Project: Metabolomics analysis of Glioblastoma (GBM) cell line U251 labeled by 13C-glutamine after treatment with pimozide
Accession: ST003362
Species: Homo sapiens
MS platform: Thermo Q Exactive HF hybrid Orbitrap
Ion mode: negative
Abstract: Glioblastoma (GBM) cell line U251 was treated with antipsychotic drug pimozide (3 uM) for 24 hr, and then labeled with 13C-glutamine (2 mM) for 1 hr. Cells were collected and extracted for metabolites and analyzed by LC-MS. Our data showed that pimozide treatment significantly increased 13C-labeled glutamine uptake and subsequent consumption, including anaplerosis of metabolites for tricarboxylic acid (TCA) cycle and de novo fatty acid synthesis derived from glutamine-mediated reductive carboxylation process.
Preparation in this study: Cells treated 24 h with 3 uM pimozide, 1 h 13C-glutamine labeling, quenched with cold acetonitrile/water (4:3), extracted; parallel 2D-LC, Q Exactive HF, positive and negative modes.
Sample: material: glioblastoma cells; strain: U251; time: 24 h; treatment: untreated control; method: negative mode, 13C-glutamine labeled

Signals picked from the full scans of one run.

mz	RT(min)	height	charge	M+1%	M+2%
65.014	1.02	3.9e5	-	-	-
126.881	1.03	1.2e6	-	-	-
128.878	1.03	6.4e5	-	-	-
134.047	1.03	6.1e5	-	-	-
131.082	1.03	4.4e5	-	-	-
170.871	1.04	6.5e5	-	-	-
159.845	1.04	5.3e5	-	-	-
121.944	1.04	5.2e5	-	-	-
172.867	1.04	4.3e5	-	-	-
346.816	1.04	4.2e5	-	-	-
275.951	1.04	3.8e5	-	-	-
230.900	1.04	3.1e5	-	-	-
120.928	1.04	2.6e5	-	-	-
570.620	1.04	2.5e5	-	-	-
290.855	1.04	2.4e5	-	-	-
116.972	1.04	2.4e5	-	-	-
141.868	1.04	2.2e5	-	-	-
468.676	1.04	2.0e5	-	-	-
160.915	1.04	1.5e6	-	-	-
119.947	1.04	1.4e6	-	-	-
338.785	1.04	1.4e6	-	-	-
334.791	1.04	1.3e6	-	-	-
294.803	1.04	1.2e6	-	-	-
394.747	1.04	1.0e6	-	-	-
162.912	1.04	1.0e6	-	-	-
443.863	1.04	9.8e5	-	-	-
383.905	1.04	9.3e5	-	-	-
292.806	1.04	9.0e5	-	-	-
501.823	1.04	8.8e5	-	-	-
222.868	1.04	8.5e5	-	-	-
452.705	1.04	8.2e5	-	-	-
286.861	1.04	7.9e5	-	-	-
288.858	1.04	7.6e5	-	-	-
296.800	1.04	7.0e5	-	-	-
634.524	1.04	6.7e5	-	-	-
170.833	1.04	6.7e5	-	-	-
118.931	1.04	5.9e5	-	-	-
812.394	1.04	5.8e5	-	-	-
515.799	1.04	5.8e5	-	-	-
161.994	1.04	5.2e5	-	-	-
450.709	1.04	5.1e5	-	-	-
228.902	1.04	5.0e5	-	-	-
339.928	1.04	4.9e5	-	-	-
354.759	1.04	4.7e5	-	-	-
340.782	1.04	4.4e5	-	-	-
459.838	1.04	4.3e5	-	-	-
534.579	1.04	4.3e5	-	-	-
474.624	1.04	4.3e5	-	-	-
512.659	1.04	4.2e5	-	-	-
172.831	1.04	4.1e5	-	-	-
236.845	1.04	4.1e5	-	-	-
350.765	1.04	4.0e5	-	-	-
575.755	1.04	3.9e5	-	-	-
792.427	1.04	3.8e5	-	-	-
128.892	1.04	3.7e5	-	-	-
573.759	1.04	3.7e5	-	-	-
503.821	1.04	3.6e5	-	-	-
510.663	1.04	3.6e5	-	-	-
410.718	1.04	3.5e5	-	-	-
203.020	1.04	3.5e5	-	-	-
344.820	1.04	3.4e5	-	-	-
503.632	1.04	3.4e5	-	-	-
283.964	1.04	3.3e5	-	-	-
596.532	1.04	3.2e5	-	-	-
130.889	1.04	3.1e5	-	-	-
234.848	1.04	3.1e5	-	-	-
412.715	1.04	3.1e5	-	-	-
164.957	1.04	3.1e5	-	-	-
597.558	1.04	3.1e5	-	-	-
828.367	1.04	2.9e5	-	-	-
404.776	1.04	2.9e5	-	-	-
224.011	1.04	2.8e5	-	-	-
455.845	1.04	2.8e5	-	-	-
652.493	1.04	2.8e5	-	-	-
277.948	1.04	2.8e5	-	-	-
348.724	1.04	2.7e5	-	-	-
399.883	1.04	2.7e5	-	-	-
348.813	1.04	2.7e5	-	-	-
304.743	1.04	2.7e5	-	-	-
513.803	1.04	2.6e5	-	-	-
398.740	1.04	2.4e5	-	-	-
590.538	1.04	2.4e5	-	-	-
212.021	1.04	2.4e5	-	-	-
299.880	1.04	2.2e5	-	-	-
408.721	1.04	1.9e5	-	-	-
555.788	1.04	1.9e5	-	-	-
406.772	1.04	1.9e5	-	-	-
222.915	1.04	1.9e5	-	-	-
617.742	1.04	1.8e5	-	-	-
568.623	1.04	1.7e5	-	-	-
397.886	1.04	1.7e5	-	-	-
343.921	1.04	1.7e5	-	-	-
164.909	1.04	1.5e5	-	-	-
441.867	1.04	1.5e6	-	-	-
346.727	1.04	1.2e6	-	-	-
499.826	1.04	1.2e6	-	-	-
156.878	1.04	9.0e5	-	-	-
557.786	1.04	8.6e5	-	-	-
454.702	1.04	7.3e5	-	-	-
302.746	1.04	6.3e5	-	-	-
559.783	1.04	6.2e5	-	-	-
352.761	1.04	6.1e5	-	-	-
638.517	1.04	4.8e5	-	-	-
556.597	1.04	4.7e5	-	-	-
627.536	1.04	4.4e5	-	-	-
622.544	1.04	4.4e5	-	-	-
561.779	1.04	4.2e5	-	-	-
696.477	1.04	3.5e5	-	-	-
660.546	1.04	3.5e5	-	-	-
633.715	1.04	1.7e5	-	-	-
207.034	1.04	1.7e5	-	-	-
615.745	1.04	1.6e5	-	-	-
519.796	1.04	1.5e5	-	-	-
396.744	1.04	7.3e5	-	-	-
341.925	1.04	5.6e5	-	-	-
814.392	1.04	3.9e5	-	-	-
680.504	1.04	1.8e5	-	-	-
516.608	1.04	1.5e6	-	-	-
274.792	1.04	9.9e5	-	-	-
439.871	1.04	8.8e5	-	-	-
457.841	1.04	7.2e5	-	-	-
497.830	1.04	6.8e5	-	-	-
381.912	1.04	6.5e5	-	-	-
566.582	1.04	6.2e5	-	-	-
416.666	1.04	5.4e5	-	-	-
269.989	1.04	4.4e5	-	-	-
626.536	1.04	4.0e5	-	-	-
445.859	1.04	3.9e5	-	-	-
582.554	1.04	3.9e5	-	-	-
544.626	1.04	3.8e5	-	-	-
602.584	1.04	2.7e5	-	-	-
269.929	1.04	2.1e5	-	-	-
523.631	1.04	2.0e5	-	-	-
239.924	1.04	2.0e5	-	-	-
354.781	1.04	1.8e5	-	-	-
538.574	1.04	1.8e5	-	-	-
356.710	1.04	1.8e5	-	-	-
462.645	1.05	1.5e6	-	-	-
520.603	1.05	1.5e6	-	-	-
574.567	1.05	1.3e6	-	-	-
440.679	1.05	1.2e6	-	-	-
506.626	1.05	1.1e6	-	-	-
564.585	1.05	1.1e6	-	-	-
448.668	1.05	1.0e6	-	-	-
234.869	1.05	8.8e5	-	-	-
580.556	1.05	8.4e5	-	-	-
618.551	1.05	7.9e5	-	-	-
522.599	1.05	7.6e5	-	-	-
392.751	1.05	7.4e5	-	-	-
636.520	1.05	7.3e5	-	-	-
620.548	1.05	6.9e5	-	-	-
410.743	1.05	6.6e5	-	-	-
464.642	1.05	6.5e5	-	-	-
594.535	1.05	6.0e5	-	-	-
209.081	1.05	5.3e5	-	-	-
810.397	1.05	5.3e5	-	-	-
476.621	1.05	5.2e5	-	-	-
281.969	1.05	4.9e5	-	-	-
418.662	1.05	4.9e5	-	-	-
406.731	1.05	4.5e5	-	-	-
517.797	1.05	4.5e5	-	-	-
526.658	1.05	4.4e5	-	-	-
360.704	1.05	4.4e5	-	-	-
294.824	1.05	4.4e5	-	-	-
292.827	1.05	4.2e5	-	-	-
406.683	1.05	4.2e5	-	-	-
409.841	1.05	4.0e5	-	-	-
572.570	1.05	4.0e5	-	-	-
692.484	1.05	4.0e5	-	-	-
678.510	1.05	3.8e5	-	-	-
826.371	1.05	3.7e5	-	-	-
448.715	1.05	3.5e5	-	-	-
408.746	1.05	3.4e5	-	-	-
694.481	1.05	3.3e5	-	-	-
532.581	1.05	3.1e5	-	-	-
462.690	1.05	2.1e5	-	-	-
520.645	1.05	2.0e5	-	-	-
564.631	1.05	1.9e5	-	-	-
213.077	1.05	1.8e5	-	-	-
798.416	1.05	1.8e5	-	-	-
450.665	1.05	1.7e5	-	-	-
542.630	1.05	1.5e5	-	-	-
388.759	1.05	1.5e6	-	-	-
578.562	1.05	1.5e6	-	-	-
404.687	1.05	1.3e6	-	-	-
332.798	1.05	1.1e6	-	-	-
498.639	1.05	8.7e5	-	-	-
332.750	1.05	8.4e5	-	-	-
390.709	1.05	7.8e5	-	-	-
291.926	1.05	7.3e5	-	-	-
293.924	1.05	6.4e5	-	-	-
456.654	1.05	6.4e5	-	-	-
592.538	1.05	5.8e5	-	-	-
404.734	1.05	5.6e5	-	-	-
808.400	1.05	5.6e5	-	-	-
288.816	1.05	5.4e5	-	-	-
236.866	1.05	5.0e5	-	-	-
446.717	1.05	5.0e5	-	-	-
794.423	1.05	4.9e5	-	-	-
616.554	1.05	4.6e5	-	-	-
